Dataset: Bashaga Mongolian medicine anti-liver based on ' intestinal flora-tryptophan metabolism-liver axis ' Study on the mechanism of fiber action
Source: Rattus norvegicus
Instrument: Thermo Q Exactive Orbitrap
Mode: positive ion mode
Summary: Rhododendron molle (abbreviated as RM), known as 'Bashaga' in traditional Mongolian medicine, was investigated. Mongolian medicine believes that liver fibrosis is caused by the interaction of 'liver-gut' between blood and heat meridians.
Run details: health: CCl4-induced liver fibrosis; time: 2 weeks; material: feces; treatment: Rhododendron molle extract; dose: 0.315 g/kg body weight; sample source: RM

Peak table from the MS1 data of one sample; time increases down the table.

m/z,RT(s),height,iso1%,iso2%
450.2961,217,1.0e6,-,-
231.1380,217,9.7e5,-,-
346.2589,217,9.3e5,-,-
237.1486,217,8.3e5,-,-
275.0550,217,7.7e5,-,-
379.3060,217,7.4e5,-,-
156.9909,217,7.3e5,-,-
380.1156,217,6.9e5,-,-
255.1591,217,6.9e5,-,-
158.1905,217,6.8e5,-,-
350.2413,217,6.2e5,-,-
293.1857,217,5.5e5,-,-
271.0963,217,4.7e5,-,-
446.2975,217,4.3e5,-,-
285.1696,217,4.2e5,-,-
390.2851,217,4.1e5,-,-
401.1233,217,3.8e5,-,-
532.2687,217,3.7e5,-,-
197.1174,217,3.6e5,-,-
153.9935,217,3.4e5,-,-
416.3211,217,2.8e5,-,-
177.1639,217,2.8e5,-,-
123.0406,217,2.4e5,-,-
181.0146,217,2.4e5,-,-
452.3114,219,2.3e6,-,-
191.0815,219,1.0e6,-,-
303.1703,219,9.2e5,-,-
115.0757,219,7.7e5,-,-
365.1956,219,6.2e5,-,-
199.9880,219,3.6e5,-,-
219.0653,222,1.6e6,-,-
175.0755,222,9.2e5,-,-
361.1644,222,4.3e5,-,-
205.0861,224,1.6e6,-,-
334.1649,224,1.1e6,-,-
560.4422,224,1.0e6,-,-
486.3690,224,1.0e6,41,-
253.1435,224,7.8e5,-,-
475.3896,224,5.7e5,-,-
483.3871,224,5.1e5,-,-
137.0962,224,4.4e5,-,-
145.0650,224,3.4e5,-,-
348.1442,226,2.6e6,-,-
291.1954,226,2.4e6,18,-
349.2374,226,2.4e6,-,-
345.2425,226,2.3e6,-,-
149.0599,226,1.9e6,-,-
295.2268,226,1.3e6,24,-
177.0548,226,1.2e6,-,-
208.0969,226,1.2e6,-,-
331.1177,226,1.2e6,-,-
591.3176,226,1.2e6,-,-
351.2165,226,1.1e6,-,-
389.1595,226,9.4e5,-,-
182.0814,226,8.9e5,-,-
463.3043,226,8.9e5,-,-
313.2373,226,8.4e5,-,-
317.2111,226,8.4e5,-,-
331.2478,226,8.2e5,-,-
416.3370,226,8.2e5,-,-
327.2166,226,8.2e5,-,-
136.0759,226,7.8e5,-,-
123.0444,226,7.6e5,-,-
273.1675,226,7.1e5,-,-
289.1798,226,6.9e5,-,-
339.1919,226,6.7e5,-,-
435.2863,226,6.6e5,-,-
349.2586,226,6.3e5,-,-
432.2964,226,6.2e5,-,-
325.2010,226,6.1e5,-,-
263.1642,226,6.1e5,-,-
383.2049,226,5.7e5,-,-
133.0650,226,5.5e5,-,-
621.2922,226,5.2e5,-,-
465.3211,226,5.2e5,-,-
371.2417,226,5.2e5,-,-
335.1855,226,5.1e5,-,-
347.1127,226,4.9e5,-,-
121.0651,226,4.6e5,-,-
177.0911,226,4.5e5,-,-
293.1748,226,3.9e5,-,-
205.1225,226,3.8e5,-,-
427.2312,226,3.7e5,-,-
195.1018,226,3.6e5,-,-
424.3054,226,3.5e5,-,-
283.1904,226,3.4e5,-,-
153.0911,226,3.3e5,-,-
347.1853,226,3.2e5,-,-
379.1748,226,3.0e5,-,-
281.1384,226,2.7e5,-,-
179.0704,228,2.6e6,-,-
341.1021,228,1.5e6,-,-
359.1491,228,1.1e6,-,-
655.3219,228,1.1e6,-,-
197.0810,228,9.9e5,-,-
168.1021,228,9.1e5,-,-
239.1642,228,8.9e5,-,-
341.1385,228,7.0e5,-,-
195.0654,228,6.9e5,-,-
436.2686,228,6.8e5,-,-
151.0755,228,6.5e5,-,-
281.1748,228,6.4e5,-,-
297.1695,228,5.5e5,-,-
299.2005,228,5.1e5,-,-
627.3382,228,4.9e5,-,-
331.1902,228,4.8e5,-,-
355.2479,228,4.2e5,-,-
415.2475,228,3.8e5,-,-
425.2148,228,3.8e5,-,-
409.2203,228,3.7e5,-,-
595.2663,228,3.1e5,-,-
371.1127,228,3.0e5,-,-
417.3003,228,2.9e5,-,-
155.1067,228,2.5e5,-,-
129.0702,228,2.5e5,-,-
243.0878,230,2.6e6,-,-
417.3322,230,2.6e6,22,-
244.2272,230,2.6e6,-,-
393.2749,230,2.3e6,-,-
472.2441,230,1.2e6,-,-
251.1278,230,7.8e5,-,-
347.2427,230,7.4e5,-,-
345.1335,230,7.2e5,-,-
329.2321,230,6.1e5,-,-
125.0963,230,4.8e5,-,-
123.0807,230,3.8e5,-,-
143.0857,230,2.4e5,-,-
299.0916,232,2.3e6,-,-
474.2601,232,2.2e6,27,-
413.1207,232,1.9e6,-,-
355.1176,232,1.8e6,-,-
311.2217,232,1.6e6,-,-
237.1850,232,1.4e6,-,-
883.4117,232,1.3e6,48,-
494.3101,232,1.2e6,-,-
905.3940,232,1.1e6,46,-
315.2318,232,9.0e5,-,-
476.3000,232,8.3e5,-,-
265.1799,232,7.6e5,-,-
233.1173,232,6.7e5,-,-
435.1652,232,4.7e5,-,-
491.2997,232,4.5e5,-,-
217.1224,232,3.8e5,-,-
263.1278,232,3.7e5,-,-
341.1957,232,3.5e5,-,-
193.0861,234,2.6e6,-,-
461.3001,234,2.5e6,26,-
451.1599,234,2.1e6,-,-
443.1313,234,2.1e6,-,-
442.2091,234,1.8e6,-,-
653.3065,234,1.8e6,37,-
422.2286,234,1.6e6,-,-
299.1278,234,1.5e6,-,-
369.2257,234,1.4e6,-,-
207.0652,234,1.3e6,-,-
197.1174,234,1.2e6,-,-
473.1420,234,1.2e6,-,-
225.0758,234,1.2e6,-,-
319.2267,234,1.0e6,-,-
209.0808,234,9.5e5,-,-
477.3207,234,8.2e5,-,-
625.2256,234,8.0e5,-,-
675.2879,234,7.6e5,-,-
449.3261,234,7.4e5,-,-
363.2166,234,7.4e5,-,-
405.1547,234,7.1e5,-,-
161.0599,234,6.7e5,-,-
221.0809,234,6.5e5,-,-
387.1440,234,6.0e5,-,-
403.1389,234,5.8e5,-,-
521.3953,234,5.7e5,-,-
419.2425,234,5.7e5,-,-
413.2514,234,5.6e5,-,-
401.2320,234,5.4e5,-,-
375.2530,234,5.2e5,-,-
375.1445,234,5.2e5,-,-
323.1852,234,5.0e5,-,-
412.2912,234,4.7e5,-,-
393.2262,234,4.7e5,-,-
357.1340,234,4.5e5,-,-
241.1799,234,4.5e5,-,-
425.2683,234,4.4e5,-,-
251.2006,234,4.1e5,-,-
153.0548,234,4.1e5,-,-
377.2324,234,4.1e5,-,-
297.2213,234,4.0e5,-,-
367.2268,234,4.0e5,-,-
375.2165,234,3.7e5,-,-
853.4010,234,3.7e5,-,-
261.1485,234,3.4e5,-,-
385.1281,234,3.3e5,-,-
339.1797,234,3.3e5,-,-
399.2725,234,3.3e5,-,-
357.2062,234,3.3e5,-,-
309.1695,234,3.0e5,-,-
211.0965,236,1.7e6,-,-
480.3171,236,1.4e6,-,-
517.3293,236,1.4e6,-,-
444.2255,236,1.4e6,-,-
467.2760,236,1.3e6,-,-
367.2102,236,1.2e6,-,-
419.2909,236,1.1e6,-,-
427.2841,236,1.1e6,-,-
421.2582,236,9.8e5,-,-
219.1380,236,8.1e5,-,-
430.3036,236,6.4e5,-,-
233.0808,236,6.2e5,-,-
239.0549,236,5.8e5,-,-
326.1960,236,5.2e5,-,-
563.3551,236,4.6e5,-,-
451.2831,236,3.5e5,-,-
507.3312,236,3.4e5,-,-
379.2115,236,3.4e5,-,-
493.3154,236,3.1e5,-,-
565.3709,236,3.0e5,-,-
909.4251,239,2.4e6,51,-
602.2230,239,2.0e6,41,-
363.1801,239,1.9e6,-,-
639.2906,239,1.8e6,36,-
887.4430,239,1.7e6,62,-
246.2428,239,1.2e6,-,-
567.1863,239,1.2e6,37,-
661.2729,239,1.1e6,-,-
403.3532,239,1.1e6,-,-
607.3123,239,9.1e5,-,-
399.1415,239,8.2e5,-,-
343.2631,239,6.8e5,-,-
607.1784,239,6.2e5,-,-
305.2474,239,4.3e5,-,-
194.1177,239,4.2e5,-,-
305.1753,239,4.1e5,-,-
343.1178,239,4.0e5,-,-
131.0493,239,3.8e5,-,-
303.1954,239,3.8e5,-,-
433.2583,239,3.2e5,-,-
201.1275,239,2.8e5,-,-
635.3071,241,2.0e6,41,-
432.2414,241,1.7e6,-,-
445.2947,241,1.4e6,-,-
394.1862,241,1.4e6,-,-
181.0859,241,1.3e6,-,-
423.2745,241,1.1e6,-,-
351.2317,241,1.0e6,-,-
385.2373,241,8.5e5,-,-
411.2355,241,8.5e5,-,-
409.2731,241,6.3e5,-,-
167.1067,241,6.1e5,-,-
275.1641,241,6.0e5,-,-
219.1016,241,6.0e5,-,-
585.1969,241,5.8e5,-,-
323.2580,241,5.4e5,-,-
315.1954,241,5.4e5,-,-
221.1173,241,5.4e5,-,-
391.2480,241,5.1e5,-,-
321.1694,241,4.4e5,-,-
261.1849,241,3.9e5,-,-
391.2098,241,3.7e5,-,-
229.1586,241,3.7e5,-,-
489.2844,241,3.4e5,-,-
413.2685,241,3.0e5,-,-
335.2215,243,1.3e6,-,-
414.3067,243,1.3e6,-,-
353.2321,243,1.2e6,-,-
442.7115,243,1.1e6,45,-
376.3251,243,9.1e5,-,-
271.2056,243,8.0e5,-,-
339.2529,243,7.5e5,-,-
427.2047,243,5.7e5,-,-
357.2424,243,5.5e5,-,-
397.2758,243,4.4e5,-,-
405.1904,243,4.2e5,-,-
252.1230,245,2.0e6,-,-
146.0601,245,1.5e6,-,-
637.2750,245,1.1e6,-,-
514.3194,245,5.5e5,-,-
420.2945,245,4.0e5,-,-
293.1745,245,2.3e5,-,-
361.2845,247,2.5e6,-,-
365.2321,247,2.1e6,-,-
609.3273,247,1.9e6,46,-
369.2423,247,1.8e6,23,-
285.0756,247,1.7e6,-,-
675.3048,247,1.3e6,-,-
349.2009,247,1.0e6,-,-
341.2472,247,9.8e5,-,-
235.0964,247,8.1e5,-,-
464.3001,247,8.0e5,-,-
253.1950,247,7.7e5,-,-
139.1118,247,5.9e5,-,-
309.2202,247,5.1e5,-,-
178.9907,247,2.3e5,-,-
425.3389,247,2.2e5,-,-
429.2999,249,2.2e6,-,-
483.3102,249,2.2e6,-,-
447.3103,249,1.8e6,31,-
609.2302,249,1.5e6,-,-
359.2579,249,1.3e6,-,-
440.1936,249,1.1e6,44,-
371.1485,249,9.8e5,-,-
190.0499,249,9.7e5,-,-
429.1517,249,9.2e5,-,-
461.2883,249,9.1e5,-,-
404.2520,249,8.5e5,-,-
470.3346,249,7.8e5,-,-
279.1590,249,7.6e5,-,-
303.2317,249,7.6e5,-,-
407.1698,249,7.4e5,-,-
443.2790,249,7.4e5,-,-
423.2892,249,7.1e5,-,-
293.1855,249,6.8e5,-,-
285.1848,249,6.1e5,-,-
273.1850,249,6.0e5,-,-
879.3794,249,6.0e5,-,-
419.1699,249,5.4e5,-,-
231.1743,249,4.8e5,-,-
425.2507,249,4.4e5,-,-
568.2520,251,1.6e6,-,-
305.1857,251,1.6e6,-,-
347.2213,251,1.6e6,-,-
617.2487,251,1.6e6,52,-
373.3052,251,1.5e6,-,-
317.2470,251,1.2e6,-,-
457.2949,251,1.1e6,-,-
335.2365,251,9.5e5,-,-
247.1328,251,8.3e5,-,-
375.1804,251,7.3e5,-,-
417.1543,251,7.1e5,-,-
281.1379,251,7.0e5,-,-
212.1278,251,6.7e5,-,-
128.1430,251,5.9e5,-,-
281.2263,251,5.2e5,-,-
377.2682,251,5.0e5,-,-
241.1430,251,4.8e5,-,-
435.2735,251,4.7e5,-,-
269.1899,251,4.3e5,-,-
470.2976,251,3.9e5,-,-
479.2993,251,2.1e5,-,-
613.3588,254,1.9e6,34,-
321.2422,254,9.1e5,-,-
384.2377,254,7.6e5,-,-
385.1278,254,5.7e5,-,-
924.7013,254,5.4e5,-,-
408.3944,256,1.8e6,-,-
299.2367,256,1.4e6,-,-
427.2665,256,1.3e6,-,-
271.6486,256,8.6e5,-,-
305.2109,256,4.0e5,-,-
111.5222,256,3.9e5,-,-
403.2476,258,1.8e6,-,-
369.2251,258,1.7e6,-,-
275.2003,258,1.6e6,-,-
417.2629,258,1.2e6,-,-
333.2059,258,1.2e6,-,-
401.2682,258,1.0e6,-,-
287.2003,258,9.5e5,-,-
246.2426,258,8.9e5,-,-
349.2371,258,7.5e5,-,-
401.1600,258,6.8e5,-,-
399.2525,258,6.7e5,-,-
428.2872,258,4.4e5,-,-
253.1433,258,4.3e5,-,-
383.2574,258,4.2e5,-,-
414.3211,258,4.2e5,-,-
459.2723,258,4.2e5,-,-
381.2265,258,4.0e5,-,-
397.2566,258,3.9e5,-,-
549.3755,258,3.7e5,-,-
111.9687,258,3.5e5,-,-
341.2109,258,2.9e5,-,-
183.0805,258,2.6e5,-,-
325.2157,258,2.2e5,-,-
182.1176,260,2.4e6,-,-
164.1071,260,1.0e6,-,-
457.2562,260,4.6e5,-,-
561.3396,260,3.5e5,-,-
415.2842,260,3.5e5,-,-
211.1327,260,3.1e5,-,-
401.3049,260,3.0e5,-,-
463.3417,260,2.8e5,-,-
319.1904,260,2.3e5,-,-
472.3482,262,1.6e6,-,-
245.1534,262,1.1e6,-,-
149.0961,262,8.3e5,-,-
894.7270,262,8.2e5,57,-
214.2529,262,8.1e5,-,-
433.3315,262,6.8e5,-,-
429.3682,262,5.6e5,-,-
337.2004,262,2.3e5,-,-
410.3130,262,2.3e5,-,-
487.3417,264,2.7e6,-,-
469.3312,264,2.6e6,-,-
463.2139,264,1.3e6,-,-
315.2528,264,1.1e6,-,-
405.3147,264,1.0e6,-,-
410.8389,264,8.4e5,-,-
892.7121,264,7.8e5,69,-
361.2372,264,7.7e5,-,-
359.2214,264,7.4e5,-,-
384.2591,264,6.9e5,-,-
504.2406,264,4.8e5,-,-
